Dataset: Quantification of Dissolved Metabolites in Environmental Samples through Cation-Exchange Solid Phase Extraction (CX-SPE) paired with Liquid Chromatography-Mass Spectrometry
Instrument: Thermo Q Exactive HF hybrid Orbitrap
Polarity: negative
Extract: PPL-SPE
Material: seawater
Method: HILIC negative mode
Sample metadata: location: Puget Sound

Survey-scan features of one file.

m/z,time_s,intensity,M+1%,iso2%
66.009,289,4.3e5,-,-
95.024,289,4.2e5,-,-
150.066,289,4.0e5,-,-
157.051,289,3.9e5,-,-
159.067,289,3.9e5,-,-
124.051,289,3.9e5,-,-
132.056,297,1.0e6,-,-
107.043,297,6.3e5,-,-
121.051,297,6.2e5,-,-
130.040,297,5.6e5,-,-
163.062,297,5.3e5,-,-
122.035,297,3.7e5,-,-
114.935,299,4.2e5,-,-
114.935,306,4.4e5,-,-
173.045,309,1.1e6,-,-
114.935,311,4.3e5,-,-
106.040,319,1.5e7,6,-
83.024,319,2.8e6,-,-
109.040,319,2.2e6,-,-
65.013,319,1.7e6,4,-
82.040,319,1.6e6,-,-
92.024,319,1.1e6,4,12
145.051,319,9.2e5,8,-
68.013,319,7.9e5,-,-
81.045,319,7.7e5,-,-
163.062,319,6.3e5,-,-
82.029,319,5.8e5,-,-
148.051,319,5.8e5,-,-
110.035,319,5.7e5,5,-
147.067,319,5.1e5,8,-
124.051,319,4.9e5,-,-
122.035,319,4.2e5,-,-
66.009,319,3.8e5,-,-
107.035,320,2.0e6,-,-
132.056,320,1.3e6,-,-
120.056,320,9.1e5,-,-
121.051,320,7.8e5,-,-
105.045,320,7.3e5,-,-
136.051,320,7.0e5,-,-
131.035,320,5.6e5,7,-
123.055,320,5.2e5,-,-
150.066,320,4.7e5,-,-
157.051,320,4.7e5,-,-
118.040,320,4.4e5,-,-
159.067,320,4.2e5,-,-
114.935,322,4.7e5,-,-
91.029,328,1.9e6,-,-
133.051,328,7.3e5,-,-
130.040,328,7.0e5,-,-
134.035,328,5.7e5,-,-
95.024,328,4.7e5,-,-
186.078,328,4.6e5,-,-
122.035,328,4.5e5,-,-
138.066,328,3.6e5,-,-
89.023,337,8.0e5,-,-
107.043,340,5.4e5,6,-
114.935,341,4.5e5,-,-
114.935,348,4.1e5,-,-
107.043,353,5.6e5,-,-
114.935,357,3.7e5,-,-
121.051,366,5.5e5,-,-
107.043,366,4.9e5,-,-
114.935,368,3.9e5,-,-
255.233,377,3.5e6,18,-
283.265,377,2.3e6,-,-
325.185,377,4.5e5,17,-
336.328,377,4.4e5,-,-
311.169,377,4.3e5,17,-
237.124,378,5.0e5,-,-
120.056,380,7.4e5,-,-
136.051,380,3.8e5,-,-
61.987,391,2.5e6,-,-
61.987,400,2.2e6,-,-
139.006,400,5.2e5,-,-
80.964,415,5.9e5,-,-
76.969,419,4.0e6,-,-
61.987,419,2.3e6,-,-
148.051,421,4.4e5,-,-
61.987,422,2.3e6,-,-
61.987,436,2.5e6,-,-
107.036,450,6.2e5,-,-
377.143,450,3.6e5,-,-
61.987,451,3.0e6,-,-
107.035,452,1.6e6,-,-
139.006,458,3.8e5,-,-
172.957,459,1.8e6,-,-
170.996,459,4.4e5,-,-
154.947,464,8.5e5,-,-
208.934,467,4.0e5,-,-
96.976,467,9.0e5,-,-
332.860,475,5.2e5,-,-
83.024,476,1.6e6,-,-
106.040,477,2.2e7,5,2
107.035,477,1.0e7,4,23
132.056,477,6.3e6,7,-
121.051,477,3.7e6,-,-
118.040,477,3.4e6,-,-
131.035,477,3.2e6,-,-
133.051,477,2.9e6,-,-
171.067,477,2.8e6,-,-
145.051,477,2.8e6,-,-
130.040,477,2.6e6,-,-
120.056,477,2.6e6,-,-
91.029,477,2.5e6,-,-
157.051,477,2.4e6,-,-
90.009,477,1.9e6,-,-
134.035,477,1.8e6,-,-
173.083,477,1.7e6,-,-
105.045,477,1.7e6,-,-
147.067,477,1.6e6,-,-
148.051,477,1.6e6,-,-
159.067,477,1.6e6,-,-
175.062,477,1.4e6,-,-
163.062,477,1.3e6,-,-
186.078,477,1.1e6,-,-
122.035,477,1.1e6,-,-
172.062,477,1.1e6,-,-
144.056,477,1.0e6,-,-
146.072,477,1.0e6,-,-
198.078,477,9.2e5,-,-
136.051,477,9.1e5,-,-
150.067,477,9.0e5,-,-
119.024,477,8.8e5,-,-
189.078,477,8.5e5,-,-
200.094,477,8.5e5,-,-
133.040,477,8.4e5,-,-
162.067,477,7.5e5,-,-
135.067,477,7.3e5,-,-
123.055,477,6.4e5,-,-
185.083,477,6.2e5,-,-
116.024,477,6.0e5,-,-
187.062,477,6.0e5,-,-
216.089,477,6.0e5,-,-
177.078,477,5.9e5,-,-
201.078,477,5.9e5,-,-
160.051,477,5.7e5,-,-
202.073,477,5.6e5,-,-
225.089,477,5.4e5,-,-
149.046,477,5.4e5,-,-
210.078,477,5.3e5,-,-
183.067,477,5.3e5,-,-
158.047,477,5.3e5,-,-
108.056,477,5.2e5,-,-
174.067,477,5.1e5,-,-
184.062,477,5.0e5,-,-
161.046,477,4.9e5,-,-
191.094,477,4.7e5,-,-
146.035,477,4.7e5,-,-
161.083,477,4.7e5,-,-
135.056,477,4.6e5,-,-
190.073,477,4.6e5,-,-
156.056,477,4.5e5,-,-
124.051,477,4.4e5,-,-
173.046,477,4.3e5,-,-
89.013,477,4.2e5,-,-
174.078,477,4.2e5,-,-
158.072,477,4.1e5,-,-
93.008,477,4.0e5,-,-
178.062,477,4.0e5,-,-
228.089,477,3.9e5,-,-
203.093,477,3.9e5,-,-
196.064,477,3.8e5,-,-
138.066,477,3.8e5,-,-
237.090,477,3.6e5,-,-
254.882,481,1.4e6,-,-
107.035,485,1.0e6,-,-
182.824,486,6.2e5,-,-
358.874,486,5.4e5,-,-
80.916,487,5.0e7,-,-
78.918,487,4.2e7,-,-
218.896,487,9.4e5,-,-
96.976,487,9.1e5,-,-
303.681,487,5.8e5,-,-
356.876,487,5.1e5,-,-
142.916,490,3.0e6,-,-
220.894,490,4.6e5,-,-
140.918,491,2.9e6,-,-
216.898,491,4.6e5,-,-
301.684,491,4.3e5,-,-
61.001,492,4.6e5,-,-
248.973,495,3.5e7,2,-
166.054,495,2.7e7,6,5
106.040,495,1.9e7,5,3
107.035,495,1.2e7,4,-
132.056,495,5.7e6,-,-
61.987,495,5.1e6,-,-
121.051,495,4.9e6,-,-
109.040,495,4.7e6,5,-
61.995,495,4.7e6,-,-
145.051,495,3.8e6,-,-
83.024,495,3.6e6,4,-
82.040,495,3.6e6,-,-
131.035,495,2.6e6,-,-
91.029,495,2.6e6,-,-
66.009,495,2.5e6,-,-
171.067,495,2.3e6,-,-
133.051,495,2.3e6,-,-
118.040,495,2.3e6,-,-
120.056,495,2.2e6,-,-
157.051,495,2.1e6,-,-
